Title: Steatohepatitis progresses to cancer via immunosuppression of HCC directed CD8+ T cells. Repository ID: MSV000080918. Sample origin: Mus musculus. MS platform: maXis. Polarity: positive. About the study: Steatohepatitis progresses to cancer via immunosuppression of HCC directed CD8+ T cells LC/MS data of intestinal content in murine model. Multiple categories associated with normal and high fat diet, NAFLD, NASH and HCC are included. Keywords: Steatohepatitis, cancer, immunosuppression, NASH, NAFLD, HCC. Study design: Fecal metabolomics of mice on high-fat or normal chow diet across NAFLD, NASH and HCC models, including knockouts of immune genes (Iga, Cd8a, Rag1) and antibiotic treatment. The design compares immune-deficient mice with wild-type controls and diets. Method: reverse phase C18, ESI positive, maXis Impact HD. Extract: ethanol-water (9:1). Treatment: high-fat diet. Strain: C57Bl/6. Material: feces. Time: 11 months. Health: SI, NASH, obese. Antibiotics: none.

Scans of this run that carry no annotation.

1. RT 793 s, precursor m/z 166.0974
84.0429(0.16),
107.0528(0.12),
120.0793(0.11),
124.0841(0.40),
125.1085(0.09),
126.1040(0.14),
148.1132(0.09),
150.0696(0.09),
151.9597(0.09),
166.0998(1.00)

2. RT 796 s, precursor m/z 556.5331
252.2691(0.13),
256.2637(0.08),
264.2033(0.04),
264.2676(0.32),
265.2701(0.10),
282.2784(0.25),
300.2934(0.09),
318.2923(0.06),
520.5092(0.07),
536.4999(0.17),
537.5060(0.08),
538.5190(0.29),
539.5237(0.07),
556.5314(1.00)

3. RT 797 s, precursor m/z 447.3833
135.0820(0.21),
149.0974(0.15),
150.1004(0.16),
153.0912(0.22),
163.0767(0.45),
165.0906(0.36),
183.0431(0.11),
195.1267(0.10),
219.1366(0.11),
290.2214(0.11),
373.3441(0.14),
429.3694(0.20),
430.3776(0.22),
447.3768(1.00)

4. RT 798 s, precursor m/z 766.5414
120.9660(0.06),
203.1823(0.06),
265.2511(0.06),
337.2883(0.06),
339.2891(0.16),
623.5127(0.06),
625.5215(1.00),
626.5220(0.42),
627.5290(0.09),
762.5105(0.08),
763.4996(0.07),
763.6097(0.05),
764.4935(0.05),
766.5450(0.60)

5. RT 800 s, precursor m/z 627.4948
97.1028(0.03),
121.1012(0.06),
219.1395(0.06),
318.2131(0.04),
589.5174(0.04),
611.4996(0.11),
614.5306(0.04),
625.0801(0.04),
625.3773(0.04),
625.4104(0.06),
625.4289(0.06),
625.4785(0.44),
625.5493(0.05),
627.4948(1.00)

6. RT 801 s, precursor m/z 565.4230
252.2681(0.10),
258.1614(0.11),
259.1583(0.08),
264.2685(0.80),
265.2596(0.12),
282.2794(0.16),
283.2846(0.10),
310.3094(0.08),
330.2473(0.19),
331.2544(0.10),
544.5034(0.36),
545.5099(0.17),
562.4962(0.07),
565.4229(1.00)

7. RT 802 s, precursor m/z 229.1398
148.0821(0.15),
163.9701(0.10),
164.0572(0.04),
184.8806(0.05),
186.9771(0.09),
187.9807(0.07),
189.1169(0.22),
204.9960(0.09),
211.1201(0.08),
222.9921(0.09),
229.1418(1.00)

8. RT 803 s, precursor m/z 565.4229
252.2704(0.13),
258.1565(0.25),
259.1569(0.07),
264.2677(1.00),
265.2704(0.36),
281.2918(0.09),
282.2795(0.48),
310.3135(0.17),
330.2541(0.25),
544.5075(0.86),
545.5101(0.48),
546.5046(0.10),
563.4106(0.07),
565.4260(0.77)

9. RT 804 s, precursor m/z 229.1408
119.9770(0.07),
129.9706(0.11),
147.0627(0.11),
186.9642(0.11),
187.0608(0.13),
188.0686(0.10),
189.1083(0.10),
229.1411(1.00)

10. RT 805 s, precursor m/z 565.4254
252.2755(0.11),
258.1591(0.16),
264.2680(1.00),
265.2701(0.18),
281.2952(0.10),
282.2799(0.31),
283.2873(0.10),
310.3071(0.11),
327.3365(0.19),
330.2484(0.10),
544.5086(0.54),
545.5174(0.21),
546.5123(0.13),
565.4233(0.39)

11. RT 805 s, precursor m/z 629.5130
81.0734(0.04),
135.1172(0.05),
214.0532(0.04),
319.2355(0.04),
334.3148(0.06),
439.3592(0.05),
611.4890(0.05),
613.5210(0.11),
625.5045(0.06),
626.4794(0.18),
626.5366(0.07),
627.4229(0.07),
627.4980(1.00),
629.5104(0.88)

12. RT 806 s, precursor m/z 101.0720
82.0680(0.06),
101.0720(1.00)

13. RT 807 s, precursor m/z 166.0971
83.0679(0.12),
121.0812(0.13),
124.0877(0.15),
125.0784(0.07),
126.1042(0.09),
137.0949(0.07),
150.0700(0.05),
166.0954(1.00)

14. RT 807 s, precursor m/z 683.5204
169.0472(0.04),
175.1497(0.03),
249.0455(0.02),
305.2307(0.03),
370.3499(0.02),
376.2581(0.10),
512.2949(0.04),
546.4853(0.04),
680.3856(0.03),
680.4757(0.06),
680.5474(0.03),
681.4603(0.03),
681.5067(0.04),
683.5197(1.00)

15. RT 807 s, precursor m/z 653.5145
242.8586(0.03),
344.2361(0.04),
345.2318(0.03),
346.2501(0.06),
369.3455(0.02),
440.0200(0.02),
535.4762(0.02),
584.5112(0.04),
635.5157(0.02),
650.5406(0.03),
651.1100(0.02),
651.4939(0.43),
651.5929(0.02),
653.5103(1.00)

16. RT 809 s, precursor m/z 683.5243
142.9389(0.03),
156.0409(0.03),
185.1318(0.02),
311.8416(0.03),
330.2551(0.03),
361.2947(0.04),
376.2580(0.07),
377.2650(0.03),
380.2089(0.03),
625.4814(0.02),
647.5741(0.03),
680.4741(0.04),
681.4890(0.04),
683.5195(1.00)

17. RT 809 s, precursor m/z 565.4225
258.1606(0.28),
259.1696(0.12),
264.2671(0.53),
265.2690(0.35),
282.2762(0.54),
283.2785(0.15),
299.3074(0.17),
309.3213(0.12),
310.3109(0.42),
327.3400(0.14),
520.5778(0.18),
544.5065(0.20),
545.5173(0.29),
565.4238(1.00)

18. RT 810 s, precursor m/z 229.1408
118.9654(0.05),
136.9652(0.03),
145.9538(0.07),
148.0801(0.06),
149.0699(0.05),
156.9887(0.08),
157.0885(0.07),
163.9567(0.10),
166.1753(0.06),
167.0650(0.07),
184.8876(0.13),
211.1114(0.07),
229.1428(1.00)

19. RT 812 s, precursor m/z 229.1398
119.9745(0.06),
149.0738(0.06),
149.1063(0.06),
157.1022(0.05),
184.8899(0.11),
186.9818(0.05),
190.0968(0.04),
229.1414(1.00)

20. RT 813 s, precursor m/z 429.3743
90.9754(0.13),
119.0896(0.07),
137.0968(0.10),
139.0728(0.07),
163.0913(0.07),
165.0906(0.67),
166.0941(0.10),
203.1220(0.07),
247.1674(0.06),
285.0019(0.07),
427.2582(0.07),
427.3001(0.34),
427.8683(0.10),
429.3763(1.00)

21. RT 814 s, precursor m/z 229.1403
119.9783(0.06),
147.0846(0.07),
184.8827(0.13),
186.9528(0.06),
186.9864(0.06),
189.1096(0.05),
211.1128(0.07),
229.1402(1.00)

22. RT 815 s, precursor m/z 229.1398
119.9783(0.06),
145.9578(0.07),
148.9567(0.05),
165.9654(0.04),
183.0911(0.06),
184.8862(0.16),
186.9776(0.12),
189.0825(0.09),
190.1278(0.06),
211.1237(0.16),
227.1243(0.04),
229.1416(1.00)

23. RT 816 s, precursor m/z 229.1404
119.9774(0.21),
142.9927(0.07),
148.0841(0.08),
149.0692(0.06),
159.9600(0.07),
163.9674(0.09),
183.9703(0.06),
184.8932(0.09),
186.9806(0.07),
189.1192(0.07),
198.1129(0.06),
203.0946(0.05),
211.1408(0.07),
229.1410(1.00)

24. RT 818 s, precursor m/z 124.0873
123.0490(0.02),
123.0917(0.14),
123.9646(0.04),
124.0390(0.15),
124.0873(1.00)

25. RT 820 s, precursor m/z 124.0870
123.0921(0.19),
123.9669(0.03),
124.0409(0.16),
124.0865(1.00)

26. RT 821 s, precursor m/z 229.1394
117.9564(0.06),
144.9397(0.05),
148.0881(0.06),
149.0928(0.05),
153.0436(0.05),
163.9595(0.05),
182.8917(0.05),
184.9805(0.05),
188.8977(0.07),
189.1158(0.12),
229.1388(1.00)

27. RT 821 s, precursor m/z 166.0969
80.9494(0.09),
84.0468(0.08),
95.9061(0.09),
109.0751(0.10),
111.0781(0.05),
124.0856(0.31),
125.0702(0.06),
136.0785(0.12),
150.0681(0.10),
151.0158(0.05),
166.0954(1.00)

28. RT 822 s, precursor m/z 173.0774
114.1472(0.12),
171.0919(0.06),
173.0779(1.00)

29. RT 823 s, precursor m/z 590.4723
81.0726(0.04),
135.1185(0.03),
142.9389(0.06),
164.9178(0.04),
214.0164(0.03),
220.2175(0.04),
376.3463(0.03),
511.2776(0.06),
569.4862(0.04),
587.5020(0.31),
587.5425(0.26),
588.5062(0.18),
588.5511(0.13),
590.4706(1.00)

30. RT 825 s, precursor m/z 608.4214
83.0857(0.05),
183.0804(0.08),
247.2407(0.06),
267.1185(0.05),
303.2430(0.06),
374.8156(0.06),
415.1149(0.06),
471.3803(0.06),
547.7346(0.08),
589.5142(0.05),
605.3963(0.06),
605.4542(0.15),
606.4432(0.10),
608.4174(1.00)

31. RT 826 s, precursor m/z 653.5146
180.1096(0.04),
225.1388(0.02),
233.1538(0.03),
247.1723(0.03),
275.1639(0.04),
307.2604(0.04),
346.2452(0.10),
347.2657(0.03),
348.2642(0.03),
375.2362(0.03),
609.4225(0.04),
650.4737(0.04),
651.4954(0.18),
653.5104(1.00)

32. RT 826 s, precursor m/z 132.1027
76.0426(0.11),
78.9168(0.10),
86.0979(0.80),
87.8836(0.06),
89.0799(0.12),
111.0014(0.11),
121.9679(0.09),
123.9651(0.07),
132.1023(1.00)

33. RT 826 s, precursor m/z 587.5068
80.9440(0.07),
110.1051(0.07),
115.1130(0.06),
201.1454(0.06),
225.1606(0.07),
319.2578(0.07),
331.2632(0.07),
369.3130(0.07),
523.4537(0.07),
541.4573(0.10),
584.4354(0.08),
585.4428(0.08),
585.4890(0.23),
587.5034(1.00)

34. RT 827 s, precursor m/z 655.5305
233.1634(0.03),
263.1645(0.04),
278.1818(0.03),
283.2506(0.03),
289.1734(0.03),
346.2492(0.14),
348.2645(0.05),
349.2650(0.03),
357.2788(0.11),
569.4796(0.02),
652.4969(0.06),
653.3990(0.05),
653.5143(0.90),
655.5289(1.00)

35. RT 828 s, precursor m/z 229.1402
117.9595(0.06),
137.9797(0.07),
145.9617(0.09),
181.9734(0.06),
186.9987(0.05),
187.0837(0.08),
189.1178(0.08),
229.1383(1.00)

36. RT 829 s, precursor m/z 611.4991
163.1490(0.03),
216.9311(0.04),
249.2525(0.03),
330.2498(0.03),
339.2706(0.03),
471.3830(0.06),
511.4158(0.04),
519.4855(0.03),
566.9996(0.03),
608.4141(0.16),
609.3420(0.05),
609.4272(0.07),
609.4841(0.31),
611.4982(1.00)

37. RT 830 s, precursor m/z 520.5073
97.1067(0.06),
155.1398(0.05),
190.0321(0.05),
211.1988(0.05),
252.2671(0.07),
264.2683(1.00),
265.2372(0.06),
265.2692(0.24),
267.0566(0.07),
282.2751(0.25),
410.8028(0.06),
471.3061(0.06),
518.4662(0.06),
520.5051(0.88)

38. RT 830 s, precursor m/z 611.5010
155.0966(0.02),
329.2448(0.03),
370.2365(0.02),
511.4106(0.03),
523.4591(0.02),
539.9324(0.02),
565.6104(0.02),
608.4244(0.10),
608.5157(0.05),
609.3138(0.02),
609.3504(0.04),
609.4308(0.07),
609.4849(0.12),
611.4993(1.00)

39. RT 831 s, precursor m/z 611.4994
182.9275(0.02),
200.8850(0.02),
263.1590(0.05),
370.2297(0.02),
446.1939(0.02),
557.5442(0.02),
593.5181(0.03),
608.2060(0.02),
608.3667(0.02),
608.4200(0.14),
608.5042(0.03),
609.3297(0.03),
609.4807(0.18),
611.5002(1.00)

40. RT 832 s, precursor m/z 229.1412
91.9814(0.06),
159.9725(0.05),
161.0167(0.04),
163.9788(0.05),
181.9775(0.03),
186.9805(0.04),
188.9836(0.04),
202.8942(0.04),
204.9896(0.04),
229.1409(1.00)

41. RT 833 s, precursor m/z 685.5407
97.0779(0.03),
102.1296(0.03),
263.1566(0.03),
278.9690(0.03),
375.2774(0.02),
377.2600(0.05),
560.4982(0.03),
561.5112(0.03),
585.4555(0.04),
631.4631(0.04),
682.5471(0.04),
683.4377(0.03),
683.5292(0.10),
685.5387(1.00)

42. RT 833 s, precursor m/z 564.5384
252.2706(0.14),
264.2692(0.88),
265.2721(0.13),
282.2758(0.11),
282.3134(0.05),
310.3137(0.05),
528.5198(0.05),
529.5238(0.05),
546.5274(1.00),
547.5273(0.27),
548.5297(0.07),
561.4418(0.05),
561.5054(0.17),
562.5503(0.04)

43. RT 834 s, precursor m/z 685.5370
132.9866(0.03),
277.1445(0.03),
303.1949(0.03),
345.1507(0.03),
378.1862(0.03),
396.8214(0.03),
485.4000(0.04),
560.4866(0.03),
671.8472(0.03),
682.5162(0.08),
682.5541(0.05),
683.5280(0.12),
683.5532(0.13),
685.5381(1.00)

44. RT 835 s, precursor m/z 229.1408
121.9717(0.09),
145.9500(0.05),
161.0164(0.08),
174.1013(0.06),
180.9858(0.12),
182.8971(0.12),
184.8911(0.11),
186.9832(0.09),
188.0792(0.15),
211.1283(0.06),
213.1090(0.08),
229.1398(1.00)

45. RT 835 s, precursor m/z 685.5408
101.0743(0.03),
282.2862(0.03),
312.7654(0.03),
322.1825(0.03),
377.2717(0.05),
446.3702(0.02),
485.3955(0.03),
560.4285(0.02),
560.5067(0.09),
635.5357(0.03),
682.5186(0.03),
683.4276(0.03),
683.5229(0.10),
685.5376(1.00)

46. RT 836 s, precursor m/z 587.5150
119.0623(0.33),
119.0811(0.37),
123.0541(0.32),
191.1767(0.40),
198.0839(0.34),
239.1842(0.33),
264.2057(0.29),
390.4103(0.34),
457.3890(0.41),
514.2324(0.45),
569.4894(0.34),
584.4697(1.00),
585.3044(0.32),
585.4861(0.66)

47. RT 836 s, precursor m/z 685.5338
101.0730(0.08),
263.1587(0.08),
305.1118(0.04),
376.2731(0.07),
377.2621(0.04),
545.4186(0.07),
560.5054(0.11),
586.4659(0.04),
647.6434(0.04),
682.5038(0.10),
683.4443(0.05),
683.5265(0.12),
683.6057(0.06),
685.5414(1.00)

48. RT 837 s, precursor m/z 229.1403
130.9626(0.08),
131.0600(0.06),
145.9545(0.09),
147.9520(0.05),
149.0706(0.06),
161.0006(0.07),
163.9619(0.06),
174.1024(0.09),
184.9776(0.05),
186.9803(0.16),
191.0788(0.10),
229.1397(1.00)

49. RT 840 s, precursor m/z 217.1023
80.9514(0.19),
135.9246(0.10),
150.9946(0.07),
215.1208(0.04),
217.1048(1.00)

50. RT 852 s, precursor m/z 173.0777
130.0608(0.05),
155.1301(0.10),
173.0768(1.00)

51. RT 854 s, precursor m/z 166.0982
83.0501(0.10),
120.0770(0.07),
121.9715(0.21),
124.0879(0.37),
125.0829(0.09),
147.9557(0.08),
148.0848(0.22),
149.0890(0.12),
166.0977(1.00)

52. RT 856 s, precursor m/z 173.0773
78.9780(0.07),
130.0599(0.14),
159.0708(0.05),
173.0755(1.00)

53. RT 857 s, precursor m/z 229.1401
119.9780(0.10),
142.9907(0.08),
145.9521(0.10),
155.0743(0.06),
163.0031(0.04),
168.0708(0.06),
169.9869(0.04),
185.8883(0.03),
186.9725(0.04),
188.8682(0.05),
190.0891(0.05),
190.9040(0.03),
213.1069(0.04),
229.1413(1.00)

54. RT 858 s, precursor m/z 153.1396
137.0995(0.05),
153.1375(1.00)

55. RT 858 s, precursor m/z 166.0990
124.0879(0.06),
125.0707(0.10),
148.0989(0.15),
149.0685(0.11),
150.0662(0.07),
166.0954(1.00)

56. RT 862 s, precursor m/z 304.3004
114.0679(0.08),
117.1303(0.12),
121.1003(0.11),
138.9120(0.09),
149.0807(0.10),
156.9984(0.11),
212.2456(0.08),
218.9126(0.07),
240.8764(0.09),
245.0735(0.07),
257.7505(0.08),
302.1711(0.07),
302.3061(0.07),
304.3039(1.00)

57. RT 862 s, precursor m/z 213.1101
127.1209(0.07),
130.0834(0.07),
131.0861(0.10),
145.0736(0.14),
196.1081(0.05),
213.1121(1.00)

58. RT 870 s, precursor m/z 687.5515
263.1625(0.06),
447.3737(0.03),
473.4120(0.03),
517.0515(0.03),
567.4741(0.03),
631.0317(0.03),
683.5321(0.03),
684.5078(0.03),
684.5676(0.15),
685.2233(0.03),
685.4356(0.10),
685.5300(0.08),
685.5669(0.11),
687.5582(1.00)

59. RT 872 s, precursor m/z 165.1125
123.0901(0.05),
124.0866(0.32),
125.0727(0.05),
147.0907(0.05),
148.0885(0.17),
165.1121(1.00)

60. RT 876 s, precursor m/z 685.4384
216.9317(0.03),
218.9159(0.03),
226.9526(0.04),
347.1876(0.03),
488.8814(0.03),
495.2887(0.03),
522.5247(0.03),
614.5054(0.03),
629.3971(0.03),
669.6178(0.03),
681.5607(0.03),
682.5302(0.05),
683.5527(0.09),
685.4327(1.00)

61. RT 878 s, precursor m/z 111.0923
88.0069(0.06),
97.0115(0.04),
111.0918(1.00)

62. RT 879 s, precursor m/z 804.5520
86.0974(0.06),
146.9806(0.40),
184.0745(0.58),
226.9524(0.12),
332.8255(0.05),
430.9115(0.05),
599.5026(0.12),
621.4871(0.21),
622.4912(0.17),
730.5924(0.05),
745.4737(0.30),
746.4821(0.15),
802.5330(0.12),
804.5499(1.00)

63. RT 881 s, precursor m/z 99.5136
76.9342(0.07),
79.0035(0.04),
88.0059(0.31),
93.0064(0.04),
96.9882(0.05),
97.0113(1.00),
98.0118(0.14)

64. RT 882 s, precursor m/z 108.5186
88.0066(0.47),
91.9051(0.26),
96.0116(0.29),
97.0093(0.47),
98.0139(1.00),
98.0886(0.28),
98.9542(0.33),
106.0188(0.65)

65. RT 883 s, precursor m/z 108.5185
87.0052(0.39),
88.0048(0.33),
88.0569(0.05),
88.9535(0.04),
95.9898(0.08),
96.0107(0.47),
97.0122(0.38),
97.9519(0.10),
98.0154(1.00),
98.1046(0.10),
101.0162(0.15),
106.0160(0.18),
106.1079(0.05)

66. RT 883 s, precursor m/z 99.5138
78.0023(0.08),
86.9869(0.07),
87.0056(0.15),
88.0061(0.67),
89.0031(0.14),
90.0597(0.07),
93.0030(0.11),
93.0263(0.09),
95.9563(0.07),
96.0100(0.33),
96.9948(0.13),
97.0102(1.00),
97.9920(0.17),
98.0088(0.25)

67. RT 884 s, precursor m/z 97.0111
87.0067(1.00),
88.0054(0.15),
89.0111(0.14),
94.0136(0.16)

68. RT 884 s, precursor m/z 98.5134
78.0007(0.10),
86.0088(0.04),
86.9768(0.03),
87.0056(1.00),
88.0050(0.21),
89.0025(0.04),
89.9987(0.03),
90.9481(0.04),
95.0135(0.17),
96.0103(0.71),
96.8779(0.02),
97.0116(0.31)

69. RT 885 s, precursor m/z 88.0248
78.0017(0.73),
85.0102(0.11),
86.0079(1.00)

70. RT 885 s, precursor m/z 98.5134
78.0012(0.07),
86.0076(0.05),
87.0062(1.00),
88.0068(0.04),
90.9488(0.05),
95.0127(0.05),
96.0106(0.88),
97.0123(0.09)

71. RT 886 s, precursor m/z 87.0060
77.0024(0.59),
87.0075(1.00)

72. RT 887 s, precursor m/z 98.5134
78.0009(0.11),
82.9969(0.03),
86.0096(0.05),
87.0059(0.81),
88.0077(0.06),
90.9498(0.10),
95.0127(0.02),
96.0106(1.00),
97.0109(0.10)

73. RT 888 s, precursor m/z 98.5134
78.0022(0.05),
83.0003(0.02),
86.0079(0.10),
87.0057(1.00),
87.0405(0.02),
88.0062(0.06),
90.9485(0.07),
95.0131(0.05),
96.0104(0.99),
97.0116(0.08)

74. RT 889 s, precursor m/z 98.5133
78.0005(0.07),
86.0093(0.05),
87.0056(1.00),
88.0066(0.02),
90.9481(0.04),
95.0122(0.04),
96.0106(1.00),
97.0115(0.04)

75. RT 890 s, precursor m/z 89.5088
77.0030(0.03),
78.0008(0.08),
86.0081(0.12),
87.0059(1.00)

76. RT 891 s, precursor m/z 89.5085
78.0007(0.05),
86.0075(0.12),
87.0059(1.00)

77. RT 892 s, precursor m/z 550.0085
113.9644(0.04),
115.9595(0.23),
133.9698(0.18),
151.9827(0.06),
229.9152(0.04),
250.9126(0.03),
321.9334(0.05),
525.9963(0.13),
526.9915(1.00),
527.4954(0.31),
527.9944(0.10),
537.0012(0.06),
538.5016(0.09),
545.9543(0.04)

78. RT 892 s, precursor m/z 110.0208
78.0012(0.05),
86.0079(0.09),
87.0057(1.00),
88.0060(0.04),
90.9489(0.02),
95.0130(0.05),
96.0109(0.60),
97.0116(0.05),
98.0160(0.09),
99.0140(0.30),
99.9499(0.05),
105.0162(0.06),
106.0173(0.04),
108.0184(0.03)

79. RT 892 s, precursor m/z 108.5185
78.0017(0.07),
86.0081(0.06),
87.0057(1.00),
90.9485(0.03),
95.0133(0.09),
96.0110(0.64),
99.9477(0.03),
105.0157(0.04)

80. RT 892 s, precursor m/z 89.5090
77.0016(0.03),
78.0016(0.08),
86.0076(0.10),
87.0056(1.00),
87.1074(0.02)

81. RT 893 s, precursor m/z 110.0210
78.0011(0.09),
86.0076(0.05),
87.0058(1.00),
88.0070(0.02),
95.0125(0.05),
96.0108(0.65),
97.0109(0.02),
98.0165(0.09),
99.0141(0.34),
99.9479(0.03),
105.0161(0.08),
108.0193(0.03),
110.0210(0.03)

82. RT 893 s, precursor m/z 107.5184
84.0168(0.49),
86.0083(1.00),
93.0214(0.65),
95.0120(0.46),
98.0155(0.35),
98.0850(0.20),
102.0255(0.16),
104.0173(0.24),
104.0382(0.11),
105.0323(0.29)

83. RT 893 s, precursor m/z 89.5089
78.0002(0.06),
86.0081(0.12),
87.0058(1.00),
88.0071(0.02)

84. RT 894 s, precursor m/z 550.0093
115.9605(0.21),
133.9705(0.12),
151.9811(0.03),
247.9290(0.04),
321.9284(0.03),
453.9508(0.04),
525.9931(0.04),
526.9924(1.00),
527.4938(0.37),
527.9980(0.10),
536.9951(0.07),
538.4965(0.10),
539.0021(0.05),
539.4960(0.04)

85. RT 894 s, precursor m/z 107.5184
76.9656(0.18),
83.9530(0.19),
84.0184(1.00),
86.0090(0.90),
86.1017(0.11),
87.0056(0.12),
90.9676(0.15),
93.0237(0.85),
95.0132(0.94),
96.0008(0.15),
96.0130(0.19),
96.0270(0.21),
98.0143(0.55),
104.0182(0.19)

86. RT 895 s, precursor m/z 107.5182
75.0131(0.18),
77.0078(0.16),
86.0073(1.00),
87.0051(0.14),
93.0221(0.77),
95.0116(0.44),
97.0859(0.14),
97.9540(0.10)

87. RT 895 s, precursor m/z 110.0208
78.0014(0.13),
86.0076(0.07),
87.0057(1.00),
88.0067(0.03),
90.9481(0.03),
95.0132(0.09),
96.0106(0.95),
97.0113(0.03),
98.0150(0.11),
99.0145(0.41),
105.0169(0.10),
107.0222(0.03),
108.0198(0.04),
110.0224(0.03)

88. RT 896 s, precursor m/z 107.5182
76.9503(0.20),
86.0085(1.00),
86.1167(0.09),
88.9520(0.17),
93.0213(0.56),
95.0126(0.54),
96.0101(0.34),
97.9916(0.08),
98.0136(0.17),
98.9501(0.14),
102.0236(0.19),
104.0156(0.06)

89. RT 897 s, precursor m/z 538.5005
95.0112(0.22),
414.4273(0.12),
490.9686(0.16),
498.4793(0.13),
498.5295(0.11),
501.0031(0.17),
507.4977(0.32),
509.9272(0.18),
510.0046(1.00),
510.5062(0.25),
515.1312(0.16),
519.0110(0.73),
519.5115(0.40),
520.0222(0.13)

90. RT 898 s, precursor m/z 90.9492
81.9388(0.03),
87.0059(1.00),
90.9509(0.15)

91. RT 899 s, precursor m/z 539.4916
99.8540(0.19),
247.9275(0.29),
248.9095(0.19),
320.9213(0.17),
327.1701(0.14),
451.5090(0.15),
489.4688(0.21),
498.4910(0.77),
498.9996(0.25),
507.4966(1.00),
508.0049(0.34),
516.5051(0.18),
526.9873(0.20),
527.0142(0.16)

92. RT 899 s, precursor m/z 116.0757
74.9404(0.03),
76.9339(0.06),
90.9489(0.84),
96.0105(0.05),
98.0179(0.04),
100.0074(0.03),
100.9450(0.32),
101.9376(0.04),
103.9511(0.03),
108.9591(0.19),
109.0300(0.03),
113.9639(1.00),
114.0641(0.06),
116.0719(0.05)

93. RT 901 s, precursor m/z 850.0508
245.9339(0.16),
254.9671(0.10),
319.9283(0.21),
320.9137(0.12),
359.9464(0.10),
523.9215(0.10),
550.2536(0.10),
563.9665(0.12),
583.9840(0.11),
675.9803(0.23),
807.9350(0.09),
807.9984(1.00),
808.9680(0.10),
850.0444(0.81)
